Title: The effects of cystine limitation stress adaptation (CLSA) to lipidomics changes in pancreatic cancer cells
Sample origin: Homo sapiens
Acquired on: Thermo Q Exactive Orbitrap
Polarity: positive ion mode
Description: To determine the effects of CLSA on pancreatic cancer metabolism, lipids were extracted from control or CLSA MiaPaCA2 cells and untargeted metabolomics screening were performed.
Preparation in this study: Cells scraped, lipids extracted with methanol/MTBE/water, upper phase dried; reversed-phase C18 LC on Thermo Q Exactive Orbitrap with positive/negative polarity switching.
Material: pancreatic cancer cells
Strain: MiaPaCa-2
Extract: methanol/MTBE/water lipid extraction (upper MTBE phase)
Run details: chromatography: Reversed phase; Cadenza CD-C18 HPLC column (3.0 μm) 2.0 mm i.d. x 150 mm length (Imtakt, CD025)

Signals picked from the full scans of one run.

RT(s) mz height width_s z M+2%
1153 772.5848 2.3e8 14 1 13
1153 904.5906 8.5e7 13 1 18
1153 690.5430 3.8e7 10 1 -
1153 716.5587 3.7e7 11 1 -
1153 796.5823 8.4e6 11 1 -
1156 705.5904 9.2e7 11 1 8
1156 820.6210 3.9e7 11 1 13
1158 746.5692 4.3e8 13 1 12
1158 788.5431 1.4e7 13 1 11
1160 720.5537 1.7e8 10 1 11
1160 750.5430 1.1e8 12 1 -
1160 766.5613 2.7e7 10 1 -
1162 860.6160 9.6e6 12 1 -
1164 768.5898 5.2e8 10 1 13
1164 794.6054 1.9e8 18 1 14
1164 744.5901 3.3e7 14 1 -
1164 762.5275 2.7e7 14 1 11
1164 838.5591 2.1e7 11 1 13
1167 836.6155 6.1e7 12 1 17
1167 798.6001 2.9e7 12 1 14
1169 692.5588 3.1e8 11 1 10
1169 742.5742 2.6e7 11 1 -
1169 768.5559 1.9e7 8 1 12
1169 776.5589 1.1e7 11 1 -
1169 740.5429 8.1e6 11 1 -
1172 718.5743 4.0e8 19 1 12
1172 810.6005 1.2e8 15 1 14
1172 717.5906 1.7e7 11 - -
1174 724.5274 2.0e8 12 1 12
1174 834.6004 7.1e7 12 1 -
1177 862.6318 1.5e7 12 1 19
1178 770.6054 7.3e7 13 1 9
1178 784.5846 2.5e7 15 1 -
1178 880.5906 1.1e7 11 1 15
1181 730.5385 3.0e7 10 1 19
1181 186.2217 2.4e7 80 1 -
1181 754.5373 9.3e6 13 1 17
1184 778.5742 3.1e7 10 1 11
1184 674.5119 1.2e7 10 1 -
1184 806.6054 7.8e6 12 1 -
1184 704.5584 7.2e6 15 1 -
1187 744.5900 3.5e8 12 1 12
1187 704.5226 1.7e7 13 1 12
1187 788.5439 1.1e7 15 1 15
1189 782.6052 8.1e6 15 1 -
1189 824.6159 6.4e6 21 1 -
1192 734.5694 3.8e7 12 1 14
1192 820.6211 1.1e7 12 1 -
1194 726.5430 1.8e8 12 1 11
1194 752.5586 1.6e8 12 1 13
1194 538.5195 1.1e8 13 1 7
1194 794.5671 1.3e7 16 1 15
1197 796.6198 9.2e6 11 1 -
1197 520.5078 7.4e6 11 - -
1199 786.6003 9.2e8 15 1 14
1202 792.5533 3.6e7 10 1 -
1202 906.6054 6.8e6 8 1 -
1205 810.6002 4.4e7 11 1 -
1208 760.5847 1.8e9 15 1 12
1210 770.6052 2.1e7 10 1 14
1210 760.5128 1.2e7 15 1 -
1210 760.5273 8.3e6 12 - -
1215 812.6159 4.0e7 21 1 12
1217 734.5693 1.0e9 12 1 12
1217 718.5741 8.7e6 10 1 -
1220 702.5434 1.3e7 11 1 -
1220 726.5434 8.3e6 14 - -
1223 732.5882 5.5e7 11 1 -
1223 537.5355 1.6e7 9 - -
1226 706.5744 9.7e7 12 1 11
1226 822.6362 2.5e7 12 1 12
1226 890.6556 9.1e6 9 - -
1226 738.5428 6.7e6 12 - -
1229 786.6004 2.6e8 16 1 12
1229 744.5536 2.0e8 18 1 14
1229 731.6061 1.8e8 11 1 9
1229 840.5748 9.3e6 13 1 15
1229 906.6059 5.5e6 9 1 -
1232 768.5536 1.5e8 11 1 14
1232 794.5692 4.2e7 11 1 13
1234 820.6213 3.1e7 11 1 -
1234 540.5352 9.2e6 13 1 -
1235 796.6211 1.2e8 11 1 15
1237 718.5381 3.1e8 11 1 12
1240 728.5588 9.3e6 15 1 11
1240 758.6044 6.6e6 16 1 -
1242 748.5850 7.2e7 12 1 12
1242 692.5225 3.6e7 10 1 11
1242 776.5588 3.1e7 10 1 -
1242 660.5563 6.3e6 15 1 13
1244 752.5588 7.1e7 10 1 -
1244 770.6052 3.5e7 14 1 -
1244 822.6363 3.3e7 13 1 16
1244 864.6474 2.2e7 13 1 17
1244 740.5587 8.4e6 10 1 -
1244 809.6531 7.6e6 10 1 -
1244 634.5403 6.3e6 13 1 -
1248 800.6161 1.5e8 15 1 13
1248 838.6316 4.4e7 17 1 17
1248 794.6056 2.3e7 11 1 -
1248 728.6035 1.2e7 11 1 -
1250 812.6160 7.7e7 12 1 14
1250 780.5893 1.9e7 15 1 12
1250 758.2214 6.1e6 12 1 -
1250 816.5749 5.6e6 15 1 -
1253 774.6001 2.1e8 17 1 13
1253 697.3653 6.4e7 12 1 -
1253 744.5540 6.0e7 14 - -
1253 882.6063 4.1e7 12 1 13
1253 610.5405 3.5e7 15 1 9
1257 744.5899 1.4e8 14 1 -
1257 668.6189 6.3e6 13 1 -
1260 584.5249 4.8e7 13 1 8
1260 856.5904 6.4e6 12 1 -
1261 772.6211 1.3e8 13 1 -
1261 778.5742 2.9e7 10 1 -
1261 558.5093 2.1e7 8 1 6
1261 794.5911 1.6e7 8 1 16
1261 908.6220 5.8e6 10 1 -
1263 754.5741 1.3e8 12 1 12
1263 718.5743 1.3e8 12 1 -
1265 790.5589 8.7e7 14 1 11
1267 796.6211 7.6e7 11 1 16
1267 822.6365 2.4e7 11 1 16
1267 636.5560 7.8e6 13 1 -
1269 748.5837 3.3e7 11 1 12
1272 746.6056 8.3e8 16 1 12
1272 764.5434 6.0e6 9 1 -
1274 838.6315 2.5e7 10 1 14
1274 610.5405 1.3e7 10 1 -
1274 758.5695 1.1e7 12 1 -
1276 752.5584 4.7e7 12 1 -
1276 770.5695 3.1e7 11 1 14
1276 778.5742 1.5e7 12 - -
1276 728.5586 1.1e7 15 1 -
1281 720.5900 1.0e9 13 1 11
1285 702.5432 6.9e7 14 1 -
1287 732.5534 3.9e7 12 1 13
1287 864.6473 7.1e6 12 1 15
1289 730.5742 2.1e7 15 1 -
1293 780.5899 3.9e7 14 1 14
1293 774.6283 6.3e6 14 1 -
1296 814.6316 2.7e8 15 1 16
1296 754.5742 7.4e7 12 1 13
1296 644.5611 1.4e7 12 1 7
1296 762.5998 7.8e6 15 1 -
1296 676.5273 5.5e6 12 - -
1299 796.5849 4.4e7 11 1 12
1301 704.5588 9.4e7 17 1 9
1306 566.5508 4.0e7 11 1 9
1306 734.6056 2.0e7 13 1 13
1306 840.6471 1.0e7 15 1 17
1306 770.5691 6.0e6 13 - -
1310 678.5431 1.2e7 10 1 11
1310 598.5407 7.0e6 16 1 -
1312 788.6160 7.8e8 18 1 13
1312 785.6532 1.6e7 15 1 15
1314 824.6522 4.6e7 14 1 17
1314 798.6364 1.9e7 14 1 12
1321 762.6004 3.9e8 13 1 12
1324 811.6683 6.5e7 27 1 15
1324 772.5849 3.6e7 13 1 13
1324 760.6205 2.1e7 24 1 -
1324 780.5898 9.6e6 11 1 -
1324 756.5896 6.1e6 15 1 -
1324 754.5745 5.8e6 11 1 -
1334 646.5768 2.9e7 13 1 12
1334 565.5666 2.9e7 13 1 8
1334 666.6870 2.2e7 13 1 13
1334 620.5612 1.3e7 13 1 -
1334 652.6713 9.0e6 13 1 -
1334 730.6706 8.7e6 13 1 -
1334 848.6522 7.0e6 16 1 -
1334 866.6630 7.0e6 24 1 15
1334 624.6404 6.9e6 13 - -
1337 734.6057 2.2e7 16 1 14
1337 759.6372 2.1e7 15 1 10
1337 785.6528 1.5e7 15 1 11
1340 746.5694 2.9e8 15 1 12
1340 824.6524 1.5e7 15 1 15
1340 847.6900 6.0e6 15 1 20
1343 782.6055 1.6e7 11 1 -
1345 828.6477 1.3e7 15 1 18
1345 756.5901 1.1e7 15 1 20
1345 780.5902 1.1e7 12 1 -
1345 776.6162 6.5e6 12 1 14
1349 720.5540 1.9e7 12 1 10
1349 802.6318 1.3e7 28 1 13
1349 850.6679 7.7e6 12 1 17
1349 570.5460 6.1e6 15 1 -
1349 822.6372 5.6e6 12 1 -
1352 638.5719 4.4e7 17 1 9
1352 722.6659 1.1e7 15 1 15
1352 662.5720 1.0e7 13 1 -
1355 725.3968 6.4e7 13 1 -
1355 809.4908 1.3e7 13 1 -
1355 767.4439 5.5e6 13 - -
1362 612.5563 1.7e8 12 1 10
1362 696.6501 4.9e7 16 1 12
1362 654.6035 2.0e7 16 1 -
1362 772.6213 1.9e7 16 1 -
1362 682.6345 1.4e7 12 1 14
1362 668.6190 1.4e7 16 1 -
1362 1207.0792 5.5e6 12 1 -
1365 799.6689 4.7e7 12 1 -
1365 782.6059 3.4e7 12 1 12
1368 850.6683 7.0e6 12 1 -
1371 586.5408 9.0e7 16 1 8
1371 824.6526 1.2e7 16 1 -
1371 656.6184 1.0e7 16 1 -
1371 144.1748 6.7e6 29 - -
1374 670.6346 3.6e7 16 1 11
1374 628.5879 1.3e7 13 1 9
1374 642.6034 9.1e6 13 1 -
1374 746.6056 8.5e6 16 1 -
1381 774.6371 7.9e7 21 1 12
1381 800.6508 8.8e6 19 1 13
1390 748.6216 1.6e8 13 1 12
1390 730.5748 1.0e7 19 1 -
1393 1134.7878 1.4e7 13 1 24
1393 1151.8148 1.0e7 13 1 24
1396 842.6634 1.8e7 20 1 15
1400 646.6135 9.9e6 20 1 9
1400 826.6682 6.7e6 17 1 15
1403 732.5902 2.1e7 20 1 11
1410 972.7346 5.6e7 13 1 21
1410 816.6477 1.8e7 25 1 15
1410 648.5929 1.3e7 13 1 -
1410 732.6860 6.1e6 10 1 -
1417 813.6843 5.8e8 14 1 15
1417 835.6662 8.3e6 14 1 -
1422 800.6166 1.2e7 15 1 15
1424 839.7002 9.5e6 18 1 14
1427 144.1748 7.5e6 66 - -
1431 790.6319 8.6e6 19 1 13
1434 810.6819 6.0e7 13 1 15
1434 946.7190 1.3e7 13 1 22
1434 911.8021 5.8e6 13 1 -
1441 774.6009 7.3e6 17 1 12
1444 787.6689 9.6e7 13 1 13
1447 634.6134 6.9e6 13 1 -
1451 598.5772 2.4e7 16 1 9
1451 682.6710 1.3e7 16 1 13
1451 694.7184 1.3e7 13 1 12
1451 593.5982 9.3e6 13 1 -
1451 878.6999 8.3e6 13 1 17
1451 144.1748 7.9e6 28 - -
1451 640.6243 5.9e6 13 1 -
1451 680.7029 5.6e6 13 1 -
1454 666.6034 5.6e6 13 1 -
1460 753.4283 3.6e7 13 1 9
1460 784.6663 1.2e7 13 1 12
1460 837.5222 1.2e7 13 1 -
1460 815.7003 1.1e7 13 1 15
1464 614.5720 5.2e7 13 1 10
1464 698.6659 1.7e7 13 1 -
1464 656.6192 7.1e6 13 1 -
1467 572.5616 2.9e7 12 1 9
1467 656.6553 2.1e7 12 1 9
1467 555.5349 1.3e7 12 1 10
1467 614.6084 6.1e6 12 1 -
1467 642.6395 5.5e6 12 1 -
1467 628.6241 5.5e6 12 1 10
1470 640.5876 2.4e7 18 1 12
1470 827.7003 2.0e7 12 - -
1472 724.6816 1.2e7 15 1 11
1482 614.5720 3.2e7 13 1 8
1482 698.6659 1.9e7 13 1 11
1482 802.6682 1.2e7 25 1 16
1482 144.1748 7.9e6 27 - -
1482 684.6502 5.8e6 13 1 -
1482 656.6195 5.6e6 13 1 -
1495 801.6844 2.9e7 13 1 14
1495 870.6947 2.0e7 15 1 17
1495 776.6528 1.4e7 13 1 12
1499 648.6290 1.3e8 14 1 11
1499 707.7034 1.1e7 14 1 19
1499 630.6171 6.9e6 14 1 -
1501 749.7494 3.3e7 14 1 15
1501 844.6789 1.3e7 17 1 15
1501 735.7338 1.2e7 14 1 12
1501 721.7180 8.2e6 14 1 -
1503 144.1747 8.0e6 17 1 -
1509 1000.7663 1.1e7 12 1 22
1509 798.6816 6.1e6 12 1 17
1516 828.6480 1.6e7 17 1 16
1516 1136.8032 1.1e7 13 1 28
1516 1153.8305 8.3e6 13 1 22
1519 841.7159 3.7e7 13 1 18
1522 622.6134 4.9e7 13 1 10
1522 723.7340 1.5e7 13 1 -
1522 681.6881 5.5e6 17 - -
1526 144.1747 8.0e6 25 - -
1529 974.7504 6.7e7 13 1 21
1532 838.7140 1.3e7 10 1 23
1536 802.6322 1.1e7 12 1 16
1538 815.7000 3.1e8 12 1 15
1541 836.6911 1.1e7 12 1 -
1544 662.6448 7.7e6 10 1 -
1548 856.7151 7.1e6 19 1 10
1548 874.6532 5.7e6 12 1 -
1551 812.6976 7.9e7 12 1 15
1551 781.4596 3.7e7 12 1 -
1551 865.5534 2.2e7 12 1 -
1551 823.5068 9.0e6 12 - -
1551 851.5379 6.7e6 12 - -
1551 837.5218 6.3e6 12 - -
1557 642.6032 1.7e8 12 1 10
1557 726.6973 5.6e7 12 1 14
1557 684.6505 1.9e7 12 1 14
1557 607.5637 1.6e7 12 1 -
1557 830.6991 1.6e7 22 1 15
1557 698.6661 1.5e7 12 1 -
1557 712.6816 1.5e7 12 1 -
1557 383.3308 1.4e7 16 1 -
1560 636.6292 2.7e7 13 1 11
1560 684.6861 8.5e6 13 - -
1560 737.7489 6.7e6 13 1 -
1560 583.5662 6.3e6 13 - -
1567 144.1747 9.2e6 32 - -
1567 817.7156 5.8e6 16 1 -
1570 898.7260 3.3e7 13 1 16
1573 829.7159 1.2e7 12 - -
1573 804.6843 1.1e7 12 1 16
1576 676.6604 3.9e7 12 1 10
1576 872.7104 2.6e7 15 1 17
1576 777.7810 1.2e7 12 1 -
1582 186.2217 5.2e7 344 - -
1582 144.1748 9.0e6 41 - -
1582 158.1904 6.2e6 265 - -
1582 826.7131 5.6e6 11 1 -
1585 856.6793 1.6e7 12 1 20
1585 878.7444 8.3e6 12 1 21
1585 962.8379 8.1e6 12 1 23
1587 922.8060 8.1e6 14 1 21
1590 650.6447 2.4e8 11 1 11
1590 751.7651 4.4e7 11 1 12
1590 936.8219 1.9e7 14 1 20
1590 852.7288 1.9e7 14 1 20
1590 737.7495 1.5e7 11 1 14
1590 709.7190 1.3e7 11 1 -
1590 632.6321 1.1e7 11 1 -
1590 723.7339 1.1e7 11 1 11
1590 894.7758 8.3e6 14 1 -
1590 908.7906 6.8e6 14 1 -
1592 1002.7817 8.3e6 11 1 -
1595 830.6636 4.3e7 11 1 15
1595 910.8059 1.3e7 11 1 -
1595 826.7132 1.2e7 11 1 21
1595 172.2060 6.5e6 245 - -
1601 843.7316 1.8e7 12 1 15
1604 722.6662 5.7e6 13 1 -
1604 654.6397 5.7e6 10 1 -
1611 858.7306 1.0e7 13 1 -
1614 664.6605 1.6e7 12 1 14
1614 670.6346 6.9e6 12 1 -
1614 1388.9598 6.0e6 9 1 -
1614 765.7809 5.7e6 16 1 -
1618 926.7574 7.9e6 12 1 25
1618 187.2250 6.9e6 267 - -
1620 832.7152 9.3e6 11 1 -
1625 900.7418 2.3e7 13 1 16
1625 868.7390 6.2e6 17 - -
1629 880.7184 6.9e7 11 1 21
1629 964.8114 2.7e7 11 1 -
1629 922.7659 8.8e6 11 1 -
1631 874.7261 1.5e7 12 1 -
1631 858.6949 1.1e7 9 - -
1634 792.7077 2.4e7 14 1 16
1634 678.6760 2.1e7 9 1 -
1634 876.8013 1.5e7 14 1 17
1634 862.7849 6.5e6 14 1 -
1637 766.6921 1.8e7 8 1 -
1637 818.7234 1.7e7 17 1 17
1637 850.7857 1.2e7 12 1 17
1637 1390.9755 8.0e6 8 - -
1642 920.7704 2.0e7 15 1 -
1642 682.6710 1.2e7 8 1 -
1642 1004.8643 9.0e6 13 1 -
1645 894.7546 3.1e7 11 1 -
1645 844.7390 1.4e7 22 1 -
1645 978.8482 1.3e7 11 1 -
1645 946.7857 1.2e7 13 1 -
1645 724.6818 7.1e6 11 1 -
1645 928.8322 6.0e6 49 - -
1648 868.7388 1.3e7 10 1 -
1648 144.1747 1.0e7 15 - -
1648 972.8018 5.5e6 18 1 -
1651 806.7242 8.7e6 13 1 -
1651 832.7394 7.0e6 13 1 -
1653 922.7856 2.7e7 15 1 24
1653 1006.8795 1.3e7 12 1 26
1653 780.7078 6.8e6 10 1 -
1656 896.7704 4.1e7 10 1 -
1656 980.8642 2.1e7 10 1 -
1656 938.8174 9.2e6 10 1 -
1656 966.8475 8.1e6 10 1 31
1656 952.8325 6.9e6 18 1 -
1656 964.8327 5.9e6 21 1 -
1656 992.8634 5.6e6 12 1 -
